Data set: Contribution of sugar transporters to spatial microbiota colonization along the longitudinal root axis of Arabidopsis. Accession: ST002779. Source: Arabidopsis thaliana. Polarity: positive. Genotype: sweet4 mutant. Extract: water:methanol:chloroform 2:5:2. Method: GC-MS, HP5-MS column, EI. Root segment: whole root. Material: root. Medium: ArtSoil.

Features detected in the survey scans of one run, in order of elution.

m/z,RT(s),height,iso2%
121.1,1023,6.8e3,-
107.0,1023,6.7e3,-
157.0,1023,6.6e3,-
213.1,1023,6.1e3,-
125.1,1023,6.0e3,-
223.2,1023,5.8e3,-
174.1,1023,5.6e3,-
68.1,1023,4.9e3,-
339.3,1023,4.9e3,-
123.1,1023,4.8e3,-
91.0,1023,4.6e3,-
126.0,1023,4.6e3,-
110.1,1023,3.4e3,-
140.1,1023,3.1e3,-
88.0,1023,2.0e3,-
171.1,1023,1.7e4,-
271.2,1023,1.6e4,14
84.1,1023,1.5e4,-
241.1,1023,1.3e4,-
61.0,1023,1.2e4,-
188.1,1023,1.2e4,-
215.1,1023,1.1e4,-
327.3,1023,1.1e4,-
112.1,1023,9.9e3,-
70.1,1023,9.4e3,-
135.1,1023,9.3e3,21
199.1,1023,8.2e3,-
173.1,1023,8.1e3,-
229.1,1023,7.4e3,-
93.0,1023,7.4e3,-
311.2,1023,7.0e3,-
355.3,1023,6.6e3,-
96.0,1023,6.5e3,-
285.2,1023,6.4e3,-
154.1,1023,6.2e3,-
101.0,1023,6.0e3,-
115.0,1023,5.8e3,-
82.1,1023,5.6e3,-
283.2,1023,5.4e3,-
269.2,1023,5.2e3,-
87.0,1023,4.7e3,-
113.0,1023,4.2e3,-
210.2,1023,3.9e3,-
189.0,1023,3.6e3,-
139.1,1023,3.5e3,-
312.3,1023,3.1e3,-
167.1,1023,3.1e3,-
216.1,1023,3.0e3,-
163.1,1023,2.5e3,-
286.2,1023,2.5e3,-
90.0,1023,2.3e3,-
237.2,1023,2.1e3,-
124.1,1023,2.0e3,-
168.1,1024,3.9e3,-
94.1,1024,2.1e3,-
291.1,1025,2.6e3,-
151.0,1025,1.9e3,-
190.1,1025,2.7e3,-
333.1,1025,2.2e3,-
318.1,1026,8.7e3,-
239.0,1026,8.6e3,-
389.1,1026,3.6e3,-
142.0,1026,3.4e3,-
153.0,1026,3.1e3,-
209.0,1026,2.5e3,-
332.1,1026,2.0e3,-
217.1,1026,1.4e4,-
422.1,1026,1.4e4,25
255.1,1026,1.3e4,-
398.1,1026,1.3e4,16
369.1,1026,1.2e4,-
344.2,1026,1.1e4,-
270.1,1026,1.1e4,-
345.1,1026,8.3e3,-
230.1,1026,7.8e3,-
305.1,1026,7.8e3,-
370.1,1026,6.5e3,17
387.1,1026,5.9e3,-
407.1,1026,5.8e3,-
225.0,1026,5.8e3,-
394.1,1026,5.7e3,-
169.0,1026,5.5e3,-
373.1,1026,5.2e3,27
181.0,1026,5.1e3,-
432.2,1026,4.6e3,-
245.1,1026,4.3e3,-
308.0,1026,4.3e3,-
306.1,1026,3.8e3,-
205.1,1026,3.6e3,-
383.1,1026,3.3e3,-
331.1,1026,2.9e3,-
231.1,1026,2.8e3,-
395.1,1026,2.7e3,-
434.2,1026,2.4e3,-
381.1,1026,2.2e3,-
587.3,1026,1.3e4,29
204.1,1026,9.0e3,-
433.2,1026,5.0e3,-
497.2,1026,4.6e3,-
319.1,1026,3.2e3,-
